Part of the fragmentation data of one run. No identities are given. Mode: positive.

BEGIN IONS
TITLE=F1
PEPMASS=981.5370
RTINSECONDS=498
323.100 100
931.846 89
963.622 74
677.319 62
954.568 58
697.935 56
786.251 55
721.378 53
539.211 50
785.371 50
451.196 48
508.339 42
827.156 42
686.367 41
812.749 41
727.015 38
765.903 36
962.524 36
811.862 35
406.433 33
973.300 33
632.732 32
726.205 32
504.138 30
817.855 30
841.348 30
888.137 30
966.006 30
406.128 29
721.239 29
831.350 29
886.065 29
919.041 29
934.588 29
323.176 27
629.260 27
END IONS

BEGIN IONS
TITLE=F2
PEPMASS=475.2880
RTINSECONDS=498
475.282 100
435.212 98
471.347 92
435.228 86
325.098 85
170.975 70
207.141 66
252.143 66
149.106 63
348.231 62
345.255 61
393.163 56
330.216 51
434.271 49
248.177 49
344.237 48
179.056 46
223.138 46
444.269 46
457.275 46
434.286 45
178.125 44
266.983 42
276.254 42
391.150 42
418.198 42
423.217 42
206.150 41
399.149 41
433.208 41
194.184 39
346.173 39
445.100 39
312.203 38
387.266 38
95.055 37
END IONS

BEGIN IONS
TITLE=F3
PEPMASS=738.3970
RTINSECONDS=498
721.474 100
222.154 90
670.982 90
725.729 90
444.221 86
448.272 69
225.014 60
523.796 60
549.052 54
504.038 53
614.353 49
482.202 46
429.081 44
139.118 43
387.206 43
462.564 43
702.251 40
367.240 39
384.269 39
411.171 39
222.129 36
321.179 36
345.076 34
457.312 34
520.343 34
560.158 34
580.180 34
612.209 34
671.272 34
423.201 33
592.069 33
610.849 33
194.090 31
339.085 31
456.249 31
594.163 31
END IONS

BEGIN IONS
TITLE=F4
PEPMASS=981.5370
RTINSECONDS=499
981.536 100
895.280 10
906.047 9
715.324 8
950.859 7
850.899 7
429.340 6
820.475 6
973.498 5
940.298 5
945.426 5
704.832 4
685.319 4
265.113 4
696.288 4
829.189 4
466.216 3
856.243 3
502.114 3
937.273 3
787.969 3
862.000 3
910.081 3
633.397 3
712.126 3
787.341 3
804.392 3
817.850 3
891.216 3
901.484 3
913.589 3
963.499 3
331.193 3
367.227 3
561.125 3
603.298 3
END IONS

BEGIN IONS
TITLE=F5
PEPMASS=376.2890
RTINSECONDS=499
240.268 100
135.044 31
241.270 20
240.279 19
289.157 16
135.049 13
319.180 13
135.020 11
261.147 11
237.113 10
233.095 10
327.200 9
107.048 9
180.102 8
359.251 8
202.059 8
275.170 8
314.123 8
201.165 8
207.108 8
318.157 8
335.223 8
261.177 7
251.183 7
250.909 7
295.222 7
213.133 6
295.125 6
165.089 6
207.172 6
248.167 6
185.137 5
215.141 5
294.075 5
304.179 5
93.069 5
END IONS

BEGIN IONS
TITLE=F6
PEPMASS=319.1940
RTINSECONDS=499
279.171 100
284.179 54
133.100 45
237.079 35
279.185 35
302.210 32
195.099 30
235.076 30
213.138 29
277.185 27
213.124 27
231.178 27
121.107 26
157.103 24
134.119 24
289.174 23
165.951 22
173.054 22
187.007 22
291.253 22
159.122 20
181.996 20
207.070 20
189.088 19
136.043 19
123.083 18
123.101 18
174.139 18
183.031 18
95.085 17
145.959 17
77.980 17
147.015 17
291.169 17
116.061 16
165.087 16
END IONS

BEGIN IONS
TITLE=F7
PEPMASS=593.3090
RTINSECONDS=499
593.302 100
512.339 42
575.242 36
488.150 28
538.642 24
270.133 24
135.086 22
557.287 21
575.395 21
533.202 20
479.236 19
363.130 18
422.223 18
547.270 17
435.109 16
251.120 16
413.323 16
351.715 15
576.302 15
378.148 15
506.238 14
207.075 14
382.691 14
315.160 13
327.124 13
521.346 12
273.156 12
182.116 11
261.146 11
479.221 11
495.216 11
279.203 11
369.126 11
468.261 11
377.177 10
480.244 10
END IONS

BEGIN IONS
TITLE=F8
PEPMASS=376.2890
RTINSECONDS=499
240.270 100
135.044 39
180.110 12
221.141 6
294.207 6
319.197 6
295.140 5
133.103 5
318.141 4
359.211 4
290.052 4
299.237 4
241.279 4
335.161 4
58.067 4
295.160 4
358.211 4
271.184 4
283.275 4
124.086 4
136.118 4
83.088 3
181.107 3
290.078 3
173.137 3
336.146 3
163.075 3
252.947 3
376.288 3
339.205 3
225.151 3
241.268 3
315.240 3
93.067 2
188.102 2
206.263 2
END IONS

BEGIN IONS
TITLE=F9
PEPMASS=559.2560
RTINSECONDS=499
515.232 100
559.264 86
515.260 18
513.232 13
516.220 13
331.113 13
241.068 13
351.161 12
149.025 12
333.143 12
273.153 12
335.223 12
318.130 11
121.102 11
219.099 11
276.170 11
177.077 10
261.124 10
357.247 10
478.346 10
542.338 10
215.048 10
519.320 10
516.238 9
346.128 9
337.129 9
342.075 9
363.203 9
336.165 8
266.122 8
474.191 8
487.347 8
195.027 8
457.303 8
67.056 7
166.129 7
END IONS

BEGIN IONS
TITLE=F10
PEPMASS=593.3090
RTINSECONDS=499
489.347 100
576.317 97
315.175 94
207.066 85
235.141 77
550.239 74
412.184 71
444.705 69
87.050 63
315.161 61
319.116 60
213.069 58
343.136 56
491.192 56
171.007 55
554.154 53
557.337 53
573.011 53
511.183 52
552.292 52
70.031 50
429.829 50
265.143 48
351.185 48
494.304 47
500.223 45
553.358 45
237.063 44
248.100 44
328.016 44
334.185 44
364.207 44
463.235 44
161.056 42
249.099 42
255.119 42
END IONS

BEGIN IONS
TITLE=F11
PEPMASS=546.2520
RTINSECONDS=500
474.261 100
412.291 43
208.082 39
515.225 37
459.315 34
505.235 33
361.976 33
423.134 32
455.306 32
528.354 30
268.881 29
529.329 29
325.260 28
505.271 28
515.177 28
309.139 24
485.236 24
310.138 23
432.264 23
334.230 21
481.294 21
533.752 21
194.087 21
265.101 21
280.147 21
282.051 21
503.236 21
527.578 21
295.187 20
307.155 20
369.224 20
423.038 20
488.125 20
499.260 20
373.215 19
207.065 18
END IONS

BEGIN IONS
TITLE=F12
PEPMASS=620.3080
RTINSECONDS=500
620.313 100
575.248 76
163.089 70
557.198 61
318.929 56
283.053 55
317.149 51
211.074 50
338.167 47
524.102 47
538.138 45
545.790 43
541.293 42
525.631 37
343.151 36
347.225 34
351.186 34
414.123 33
145.123 32
294.118 32
452.181 32
501.348 32
559.341 32
409.217 30
558.327 30
91.053 29
176.089 29
598.275 29
331.236 29
464.246 29
497.151 29
567.971 29
112.116 28
324.969 28
413.128 28
429.999 28
END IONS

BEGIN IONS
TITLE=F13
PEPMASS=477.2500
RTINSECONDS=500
281.153 100
158.129 71
299.165 64
321.179 62
137.065 55
397.132 53
255.215 51
205.121 49
337.170 49
437.194 47
265.108 46
382.660 46
459.285 46
222.146 45
437.228 45
450.313 45
306.120 42
258.150 41
380.161 41
285.177 39
418.358 39
289.144 38
122.066 36
329.216 35
195.063 34
269.172 34
350.183 34
289.128 33
402.355 33
477.246 33
391.236 32
418.218 30
437.276 30
247.103 29
359.217 29
115.060 28
END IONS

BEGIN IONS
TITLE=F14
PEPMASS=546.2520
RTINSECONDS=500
509.767 100
372.218 76
501.318 59
387.238 49
121.107 42
506.229 42
309.104 40
499.226 40
295.120 36
244.193 33
177.087 31
504.356 31
342.145 28
459.222 28
387.121 27
346.127 26
427.184 26
223.088 26
141.055 25
530.311 25
353.778 24
216.106 23
334.212 23
447.215 23
465.157 23
399.150 22
275.124 21
131.091 20
343.132 20
447.189 20
201.092 19
142.938 18
340.150 18
431.201 18
END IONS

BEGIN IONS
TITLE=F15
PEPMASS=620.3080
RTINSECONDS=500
620.316 100
453.940 44
403.201 40
428.225 31
133.083 27
287.126 26
355.191 23
199.105 22
437.241 21
397.158 18
276.158 17
338.086 17
493.251 16
520.194 16
538.283 16
279.139 15
580.093 15
418.729 15
429.205 15
482.711 14
602.432 14
303.119 14
478.328 14
531.239 14
276.137 13
447.237 13
263.124 13
329.162 13
408.105 13
564.392 13
314.118 12
398.133 12
445.039 12
611.867 12
533.259 12
END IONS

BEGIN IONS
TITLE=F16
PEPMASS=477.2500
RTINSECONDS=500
477.249 100
313.168 34
326.017 29
432.230 26
227.190 24
414.263 19
437.225 19
459.273 19
236.162 18
233.089 17
396.116 17
415.324 17
212.105 17
280.090 17
437.187 16
468.737 16
409.135 15
434.318 14
193.122 14
251.099 14
390.102 13
263.129 13
355.240 13
389.264 13
153.069 13
339.210 13
191.128 12
221.123 12
353.243 12
395.078 12
265.171 12
307.190 12
318.180 12
107.094 11
316.194 11
342.236 11
END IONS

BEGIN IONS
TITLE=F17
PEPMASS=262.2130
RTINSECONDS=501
247.134 100
175.150 98
118.033 89
191.158 60
107.077 57
134.092 54
244.172 47
106.065 46
163.061 44
220.108 44
121.106 43
229.100 43
95.084 40
233.094 40
232.119 39
233.132 39
203.091 37
208.115 34
160.116 32
178.161 32
219.210 32
232.084 32
110.017 30
145.061 29
247.053 29
161.098 28
120.086 27
190.151 27
246.136 27
81.067 26
148.036 26
191.022 26
244.122 25
135.120 24
192.171 24
207.081 22
END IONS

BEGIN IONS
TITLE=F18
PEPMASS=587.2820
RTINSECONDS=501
541.321 100
558.292 95
113.062 71
278.177 61
569.317 54
558.783 49
361.122 47
390.217 47
570.405 47
210.091 45
307.135 43
249.119 41
315.237 41
345.162 41
543.327 41
570.267 41
413.156 40
226.043 39
318.042 38
139.080 37
299.172 37
362.197 37
302.255 36
398.181 36
149.021 34
471.179 34
275.132 32
414.118 32
442.767 32
463.988 32
309.130 30
414.132 30
546.960 30
125.064 29
136.113 29
223.145 29
END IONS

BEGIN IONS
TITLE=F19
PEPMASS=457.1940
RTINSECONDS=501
183.100 100
213.073 100
457.191 87
448.803 79
149.023 77
401.174 71
167.102 70
180.107 70
398.217 66
417.239 64
417.203 64
223.101 57
273.153 56
360.268 55
439.243 53
301.091 52
323.280 52
227.092 49
207.064 48
195.041 44
147.123 43
235.138 43
278.221 43
376.284 43
164.072 39
347.220 39
348.190 38
375.292 38
428.145 38
133.997 36
371.147 36
376.208 36
163.108 35
169.108 35
256.200 35
370.197 35
END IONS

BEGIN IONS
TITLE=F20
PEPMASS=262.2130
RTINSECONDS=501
262.213 100
161.047 56
157.088 33
247.134 33
131.095 27
158.029 25
163.013 25
107.072 24
119.085 24
106.064 23
127.058 23
135.087 23
175.148 22
245.181 22
234.130 20
120.079 19
233.214 19
141.070 19
121.102 17
200.115 17
202.082 17
134.102 16
178.138 16
97.030 15
174.092 15
105.071 15
234.150 15
162.101 14
171.000 13
177.147 13
257.108 13
106.069 13
126.069 13
139.007 13
157.098 13
164.139 13
END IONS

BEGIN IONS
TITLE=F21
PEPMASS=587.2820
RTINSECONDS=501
587.287 100
579.354 28
518.290 26
149.026 24
235.117 21
546.276 20
578.247 16
495.204 14
414.141 13
547.234 13
579.769 13
319.113 13
208.113 12
571.207 12
185.077 12
403.229 12
252.111 11
150.028 11
417.202 11
471.157 11
385.191 10
323.148 10
501.131 10
533.235 10
570.185 10
352.144 9
558.290 9
249.082 9
282.171 9
568.950 9
442.218 8
530.234 8
428.211 8
541.263 8
562.612 8
END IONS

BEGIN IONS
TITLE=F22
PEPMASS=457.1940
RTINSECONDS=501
149.023 100
331.114 87
331.128 81
439.221 78
207.066 77
302.119 64
342.234 61
297.154 53
440.301 48
331.147 44
213.005 43
278.243 38
183.101 37
117.075 37
333.221 37
375.164 37
440.140 37
398.148 35
183.109 34
207.105 34
242.024 33
171.005 32
277.215 31
360.247 30
153.148 29
176.085 29
229.132 29
231.135 29
329.203 28
341.129 28
402.264 28
419.239 28
139.030 27
167.102 27
166.120 26
177.127 26
END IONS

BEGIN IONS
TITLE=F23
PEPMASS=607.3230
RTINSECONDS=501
227.094 100
291.143 95
322.120 83
522.274 81
453.111 80
308.158 78
395.143 78
325.174 72
547.229 72
219.108 70
247.131 70
366.273 67
403.206 67
473.242 67
233.149 64
560.275 64
475.563 63
318.189 61
563.317 58
280.127 56
500.193 56
375.219 55
277.059 52
600.661 52
217.117 48
429.216 48
502.320 48
161.102 47
236.061 45
522.724 45
536.332 45
393.207 42
472.314 42
492.210 42
END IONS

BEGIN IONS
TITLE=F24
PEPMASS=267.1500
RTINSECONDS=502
107.085 100
81.079 85
196.118 73
91.054 65
186.092 55
109.104 53
161.137 45
95.084 41
189.162 39
105.070 38
252.177 37
174.136 33
217.197 33
147.120 32
139.007 30
189.137 30
267.148 30
126.071 29
237.146 28
107.092 27
149.133 26
250.160 26
133.101 26
220.127 24
177.165 24
132.099 23
186.102 22
209.098 22
239.158 22
175.155 21
175.989 20
165.017 18
218.210 18
79.059 18
133.068 18
227.164 18
END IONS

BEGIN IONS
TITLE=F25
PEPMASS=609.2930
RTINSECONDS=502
149.102 100
560.312 87
301.154 83
569.269 68
209.071 66
137.091 62
591.371 61
341.263 58
489.527 58
548.144 58
365.176 56
425.193 56
126.092 55
563.270 52
355.155 51
499.235 51
503.210 49
309.138 48
468.300 48
528.016 44
572.539 44
123.122 42
160.046 42
403.136 41
404.185 41
133.085 39
552.140 39
END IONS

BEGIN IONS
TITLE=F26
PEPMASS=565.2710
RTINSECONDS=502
99.047 100
309.158 74
536.284 73
354.177 65
138.104 53
278.161 53
556.794 53
547.252 49
549.302 49
445.224 48
169.105 47
556.281 46
560.345 45
321.204 41
307.139 41
525.238 37
222.101 36
281.111 36
282.142 36
247.096 34
250.159 34
440.308 34
210.092 33
295.211 33
557.294 33
304.261 31
328.153 31
367.259 31
519.380 31
176.055 30
453.106 30
284.166 29
476.102 29
181.075 28
439.229 28
387.192 27
END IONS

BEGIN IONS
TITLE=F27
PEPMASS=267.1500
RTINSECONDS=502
109.102 100
133.102 75
217.194 64
107.085 64
105.067 45
177.166 44
186.089 42
239.093 42
131.089 40
109.069 39
161.128 39
137.034 38
108.096 37
224.144 36
224.125 35
95.084 33
134.105 31
256.076 31
212.141 30
225.119 30
252.160 30
147.115 30
69.076 28
210.145 27
148.126 27
175.157 26
93.071 25
163.153 25
252.070 25
220.127 24
121.103 23
239.171 23
119.093 23
179.088 23
97.103 22
147.122 22
END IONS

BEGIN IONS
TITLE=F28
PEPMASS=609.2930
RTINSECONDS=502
275.173 100
520.189 87
331.135 84
306.207 83
391.288 67
451.100 65
259.226 60
506.322 60
235.128 57
510.712 57
307.162 54
463.936 54
227.130 52
310.218 52
493.264 52
532.312 52
535.226 52
557.237 49
319.161 48
394.317 48
479.270 48
500.161 48
381.193 46
178.087 44
569.282 44
587.317 44
251.048 43
541.140 43
556.829 43
491.119 41
END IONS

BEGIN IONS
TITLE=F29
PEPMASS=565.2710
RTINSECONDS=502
317.070 100
556.309 97
205.102 72
325.143 66
280.182 61
536.789 55
367.205 53
422.160 52
398.711 51
536.582 47
529.274 46
133.085 43
424.134 42
223.093 41
409.299 41
319.143 40
311.152 39
432.195 38
456.292 37
514.299 37
260.157 35
442.211 34
375.179 33
489.372 32
548.250 32
557.321 31
END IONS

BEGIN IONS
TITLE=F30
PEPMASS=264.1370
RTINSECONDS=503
149.024 100
208.118 54
235.132 40
234.124 19
79.056 18
236.129 18
250.156 17
221.128 16
121.026 15
234.137 13
251.113 11
221.119 11
206.091 10
208.104 8
117.056 8
93.078 7
149.100 7
162.088 7
236.141 7
121.031 7
108.043 7
123.083 7
177.155 7
228.134 6
248.158 6
143.085 6
202.093 6
223.980 6
249.157 6
123.039 6
219.139 6
141.074 6
163.062 6
207.070 6
182.061 6
84.963 5
END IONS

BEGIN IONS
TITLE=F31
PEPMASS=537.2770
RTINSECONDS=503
537.275 100
440.268 38
487.706 33
238.144 28
357.283 27
439.258 27
497.264 22
398.176 17
384.144 16
387.020 14
131.026 14
225.117 14
237.117 14
229.137 13
455.244 13
478.243 13
113.110 13
210.094 13
121.030 12
357.253 12
453.209 12
299.153 12
165.090 11
347.067 11
141.099 11
431.210 11
89.063 11
446.266 11
166.091 10
212.088 10
235.130 10
254.130 10
303.138 9
408.276 9
466.343 9
429.159 9
END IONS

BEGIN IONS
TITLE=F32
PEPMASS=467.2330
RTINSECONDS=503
369.111 100
121.069 73
223.157 70
117.053 66
356.045 64
435.223 64
320.193 63
367.163 56
248.213 48
321.245 48
343.195 48
391.700 48
407.290 48
327.207 47
186.075 44
393.224 44
196.173 42
246.023 42
251.164 42
266.249 42
277.241 42
318.197 42
371.278 42
296.107 41
137.098 39
200.956 39
265.109 39
219.072 38
233.164 38
267.122 38
309.916 38
360.343 38
420.288 38
421.232 38
432.285 38
335.266 36
END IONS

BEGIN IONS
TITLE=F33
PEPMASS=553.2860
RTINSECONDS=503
553.286 100
388.290 23
449.186 23
107.051 23
376.721 21
465.282 18
199.136 17
438.244 17
536.032 17
517.318 16
254.061 16
265.113 15
266.123 15
292.124 15
418.200 15
443.186 15
249.083 14
299.675 14
64.971 14
328.186 14
466.029 13
270.144 13
514.193 13
374.212 12
157.101 12
255.127 12
391.277 12
535.345 12
322.223 11
456.966 11
535.237 11
437.760 11
513.196 11
351.263 10
392.166 10
422.348 10
END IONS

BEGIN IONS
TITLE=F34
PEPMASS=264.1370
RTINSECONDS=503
149.023 100
235.134 30
121.028 27
171.122 21
208.119 17
234.122 16
161.064 13
221.116 13
208.107 13
159.116 12
235.149 12
97.071 9
129.073 9
145.108 9
117.073 9
249.163 9
205.115 9
247.141 9
249.150 8
105.034 8
215.089 8
65.042 8
246.132 7
136.935 7
163.072 6
221.129 6
236.102 6
99.051 5
121.069 5
95.092 5
109.098 5
123.076 5
129.043 5
134.018 5
175.069 5
127.076 5
END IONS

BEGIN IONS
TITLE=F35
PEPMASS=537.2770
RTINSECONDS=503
537.278 100
439.269 42
410.215 22
357.260 18
430.183 13
377.277 12
177.093 11
491.232 11
309.146 11
478.279 10
378.140 10
475.383 10
355.122 9
372.065 9
203.147 9
407.225 9
519.263 9
194.149 8
196.090 8
268.111 8
335.178 8
257.033 8
397.125 8
283.103 7
520.221 7
456.149 7
109.078 7
342.160 7
460.132 7
507.388 7
224.173 6
249.124 6
283.152 6
370.265 6
395.706 6
275.128 6
END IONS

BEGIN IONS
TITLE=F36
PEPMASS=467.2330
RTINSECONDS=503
467.233 100
276.145 55
155.069 52
202.096 46
364.118 46
357.186 42
239.118 36
125.064 33
283.138 33
364.692 30
180.147 28
435.230 28
215.181 27
268.155 24
450.212 24
322.204 23
448.359 23
146.999 22
409.129 22
134.096 20
164.109 20
232.063 20
160.112 20
248.139 20
291.151 20
309.148 20
405.126 20
139.075 19
142.939 19
235.171 19
352.163 19
360.167 19
367.288 19
426.226 19
453.196 19
295.148 18
END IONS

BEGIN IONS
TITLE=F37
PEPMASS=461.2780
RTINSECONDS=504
461.284 100
248.165 31
265.112 23
293.264 21
331.204 19
421.251 19
161.094 18
380.260 18
95.086 17
186.106 17
208.173 17
189.052 17
172.108 16
235.141 15
278.152 15
329.228 15
332.114 15
432.239 15
349.165 14
294.335 13
393.027 13
95.090 13
193.127 13
403.250 13
147.083 12
99.048 12
207.106 12
339.077 12
415.239 12
139.072 11
187.122 11
265.127 11
269.088 11
186.114 11
221.160 11
235.162 11
END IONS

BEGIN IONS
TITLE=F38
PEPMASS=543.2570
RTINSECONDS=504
543.250 100
323.170 45
534.772 41
525.295 33
417.258 28
237.131 28
401.131 27
521.298 25
401.186 22
458.299 22
514.282 22
322.160 21
268.218 20
125.060 19
290.130 19
393.020 18
384.219 16
221.135 16
169.089 16
203.104 16
302.138 16
480.278 16
482.326 16
525.428 16
315.161 15
499.302 15
514.744 15
178.111 14
219.132 14
348.216 14
439.248 14
462.187 14
504.191 14
451.224 14
END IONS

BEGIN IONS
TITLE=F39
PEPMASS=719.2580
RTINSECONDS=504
719.266 100
675.133 12
675.160 12
599.271 11
673.333 11
676.781 10
462.270 10
133.087 9
376.116 8
442.272 8
617.088 8
679.342 7
655.539 7
441.205 6
527.129 6
211.113 6
489.424 6
342.031 5
349.066 5
520.304 5
495.141 5
596.327 5
318.148 5
240.135 4
274.068 4
295.086 4
477.275 4
615.289 4
616.713 4
645.436 4
674.263 4
255.129 4
277.070 4
459.281 4
629.392 4
673.426 4
END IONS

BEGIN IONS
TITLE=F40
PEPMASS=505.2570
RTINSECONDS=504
505.256 100
497.697 93
100.116 91
118.094 80
445.265 76
167.071 73
357.167 70
194.088 68
446.232 64
345.186 58
373.127 53
377.138 48
426.045 47
448.280 46
373.267 45
272.129 42
359.233 42
105.035 40
339.183 40
220.179 36
395.263 36
445.301 36
103.053 35
432.785 35
177.143 34
185.087 34
203.110 34
223.097 33
97.067 32
248.022 32
406.130 31
462.215 31
474.210 31
208.076 30
326.098 30
430.116 30
END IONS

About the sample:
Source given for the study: cover crops
Preparation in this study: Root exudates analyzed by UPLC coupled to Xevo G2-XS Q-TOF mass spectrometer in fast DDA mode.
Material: root exudate
Project: CoverCrop RootExudates LCMS/MS DDA
Repository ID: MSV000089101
